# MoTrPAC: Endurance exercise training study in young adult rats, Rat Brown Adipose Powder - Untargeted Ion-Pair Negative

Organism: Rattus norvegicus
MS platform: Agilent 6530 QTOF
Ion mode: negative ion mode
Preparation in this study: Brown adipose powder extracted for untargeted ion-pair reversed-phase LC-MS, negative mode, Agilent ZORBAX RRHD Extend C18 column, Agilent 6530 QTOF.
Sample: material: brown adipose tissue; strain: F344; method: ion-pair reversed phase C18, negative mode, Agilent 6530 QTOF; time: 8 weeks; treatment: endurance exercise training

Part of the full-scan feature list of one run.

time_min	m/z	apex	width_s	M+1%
6.77	469.902	3.2e3	6	-
6.77	1034.940	2.9e3	6	-
6.77	447.007	2.8e3	12	-
6.77	840.944	2.8e3	5	-
6.77	226.926	2.5e3	8	-
6.77	766.947	2.4e3	8	-
6.77	640.914	2.4e3	4	62
6.77	838.073	2.3e3	4	-
6.77	567.951	2.3e3	6	-
6.77	1032.068	2.1e3	6	-
6.77	1101.995	2.1e3	6	-
6.78	746.979	1.1e4	8	16
6.78	286.948	1.1e4	9	-
6.78	940.974	6.5e3	8	26
6.78	288.943	4.8e3	8	-
6.78	592.937	4.7e3	9	-
6.78	764.951	4.6e3	7	-
6.78	341.005	3.9e3	6	-
6.78	570.282	3.1e3	8	-
6.78	958.946	2.7e3	8	-
6.78	463.980	2.3e3	6	-
6.78	496.917	2.1e3	8	-
6.78	422.919	2.1e3	7	-
6.78	298.887	2.1e3	8	-
6.80	752.994	6.5e3	9	-
6.80	1038.950	5.3e3	11	-
6.80	1134.970	4.2e3	8	-
6.80	946.988	4.0e3	12	-
6.80	594.934	2.6e3	8	-
6.80	962.960	2.1e3	6	-
6.80	494.044	2.1e3	8	-
6.82	330.974	1.1e4	4	-
6.82	502.987	6.4e3	5	-
6.82	332.970	5.3e3	4	-
6.82	524.970	5.2e3	4	-
6.82	768.961	4.3e3	8	-
6.82	679.008	3.8e3	3	-
6.82	401.023	3.4e3	14	-
6.82	313.004	3.1e3	4	-
6.82	504.990	2.5e3	7	-
6.83	373.023	9.1e3	4	-
6.83	379.039	7.4e3	4	-
6.83	395.005	7.2e3	4	-
6.83	506.998	7.2e3	4	-
6.83	445.049	4.2e3	4	-
6.83	141.017	3.9e3	4	-
6.83	477.010	3.6e3	4	-
6.83	611.044	3.3e3	8	-
6.83	437.017	2.1e3	4	-
6.85	508.022	2.4e3	6	-
6.87	866.945	6.4e3	7	-
6.87	268.936	2.2e3	12	-
6.88	128.015	5.7e3	4	-
6.88	994.978	5.6e3	7	-
6.88	1130.021	5.6e3	4	46
6.88	1138.039	4.8e3	4	-
6.88	529.990	4.5e3	5	-
6.88	840.960	4.4e3	4	-
6.88	130.924	4.4e3	4	-
6.88	845.969	3.3e3	7	-
6.88	862.935	3.1e3	8	-
6.88	904.988	3.1e3	4	-
6.88	115.903	2.8e3	4	-
6.88	481.017	2.6e3	4	-
6.88	1175.973	2.5e3	4	-
6.88	310.028	2.3e3	4	-
6.90	976.007	1.2e4	4	43
6.90	1037.032	1.1e4	4	45
6.90	997.986	1.1e4	4	43
6.90	254.038	7.8e3	4	-
6.90	143.024	7.7e3	4	-
6.90	288.021	7.6e3	4	-
6.90	690.952	6.9e3	4	-
6.90	1153.009	5.9e3	4	58
6.90	942.074	5.7e3	4	60
6.90	665.968	4.7e3	4	62
6.90	409.920	4.3e3	4	34
6.90	1169.974	4.2e3	4	66
6.90	228.062	4.0e3	4	-
6.90	738.926	3.9e3	4	54
6.90	1191.952	3.7e3	4	-
6.90	1040.037	3.7e3	4	-
6.90	734.942	3.5e3	4	-
6.90	431.892	3.4e3	4	-
6.90	1114.060	3.4e3	4	-
6.90	403.942	3.3e3	4	-
6.90	177.006	3.2e3	4	-
6.90	358.933	3.0e3	4	-
6.90	1181.582	2.9e3	4	85
6.90	210.055	2.8e3	4	-
6.90	180.813	2.7e3	4	-
6.90	842.958	2.7e3	4	-
6.90	1171.096	2.5e3	4	-
6.90	178.816	2.4e3	4	-
6.90	737.927	2.4e3	4	-
6.90	736.936	2.3e3	4	-
6.90	755.983	2.2e3	4	-
6.92	1062.015	8.9e3	4	40
6.92	1059.009	7.4e3	5	-
6.92	475.026	7.0e3	6	-
6.92	61.979	6.0e3	4	-
6.92	343.975	5.8e3	4	-
6.92	748.963	5.5e3	5	-
6.92	190.989	5.1e3	3	-
6.92	987.036	4.6e3	8	-
6.92	1159.020	3.8e3	5	79
6.92	730.998	3.8e3	4	-
6.92	433.888	3.3e3	4	-
6.92	429.899	2.6e3	4	-
6.92	937.051	2.3e3	4	-
6.92	1024.967	2.2e3	13	-
6.92	1021.962	2.2e3	4	-
6.98	274.992	4.4e3	12	-
6.98	268.975	4.3e3	11	-
6.98	288.120	4.3e3	4	-
6.98	255.984	4.1e3	12	-
6.98	360.047	2.7e3	5	-
6.98	514.045	2.6e3	5	-
6.98	465.982	2.5e3	8	-
6.98	611.144	2.4e3	14	-
6.98	472.061	2.4e3	6	-
6.98	382.051	2.2e3	11	-
7.00	350.978	7.7e3	12	-
7.00	290.961	3.4e3	8	-
7.00	446.097	3.2e3	6	-
7.02	432.981	5.7e3	12	-
7.02	78.960	4.7e3	16	-
7.02	368.154	3.7e3	11	-
7.02	372.961	3.6e3	10	-
7.02	296.974	2.3e3	8	-
7.03	392.966	4.1e3	52	-
7.03	514.984	4.0e3	12	-
7.03	335.012	2.7e3	11	-
7.05	96.970	5.3e3	21	-
7.05	100.934	4.2e3	11	-
7.05	350.108	3.5e3	5	-
7.05	99.926	3.4e3	13	-
7.05	390.932	3.2e3	12	-
7.05	134.895	3.1e3	12	-
7.05	382.986	2.2e3	8	-
7.07	480.985	6.4e3	13	24
7.07	115.921	5.0e3	12	-
7.07	598.958	3.7e3	11	-
7.07	313.990	2.3e3	11	-
7.07	472.935	2.1e3	9	-
7.08	305.023	6.8e3	11	-
7.08	400.980	3.9e3	12	-
7.08	484.974	2.4e3	10	-
7.08	300.009	2.3e3	11	-
7.08	401.020	2.2e3	10	-
7.08	236.948	2.1e3	11	-
7.10	236.972	6.9e3	14	-
7.10	276.942	5.3e3	12	-
7.10	416.981	4.7e3	12	20
7.10	522.969	3.7e3	15	-
7.10	425.973	3.6e3	9	-
7.10	318.975	3.4e3	11	-
7.10	282.959	3.3e3	11	-
7.10	311.015	3.2e3	8	-
7.10	476.964	3.1e3	11	-
7.10	383.985	3.0e3	7	-
7.10	258.992	2.6e3	10	-
7.10	520.991	2.6e3	6	-
7.10	310.202	2.3e3	15	-
7.10	628.990	2.2e3	10	-
7.12	340.995	1.1e4	13	-
7.12	505.001	8.4e3	11	23
7.12	463.013	8.3e3	11	-
7.12	398.982	7.2e3	13	-
7.12	498.984	7.1e3	12	-
7.12	387.026	6.2e3	11	-
7.12	356.995	4.9e3	12	-
7.12	176.989	4.7e3	8	-
7.12	587.005	4.1e3	8	-
7.12	440.967	4.1e3	14	-
7.12	580.986	3.8e3	12	-
7.12	347.012	3.3e3	11	-
7.12	556.970	3.1e3	14	-
7.12	469.029	2.9e3	9	-
7.12	223.020	2.9e3	12	-
7.12	507.977	2.4e3	9	-
7.12	604.973	2.2e3	5	-
7.12	442.972	2.2e3	11	-
7.12	429.012	2.2e3	8	-
7.13	132.924	7.0e3	13	-
7.13	143.992	5.6e3	11	-
7.13	219.978	5.1e3	12	-
7.13	358.948	4.9e3	13	-
7.13	456.996	4.2e3	13	-
7.13	516.957	4.0e3	12	-
7.13	218.007	2.6e3	13	-
7.13	622.975	2.5e3	8	-
7.13	343.972	2.5e3	10	-
7.13	546.991	2.5e3	5	-
7.13	116.973	2.2e3	6	-
7.15	119.947	5.0e3	14	-
7.15	347.104	4.2e3	5	-
7.15	1108.122	2.5e3	5	-
7.15	394.961	2.3e3	31	-
7.17	1086.136	3.6e3	10	-
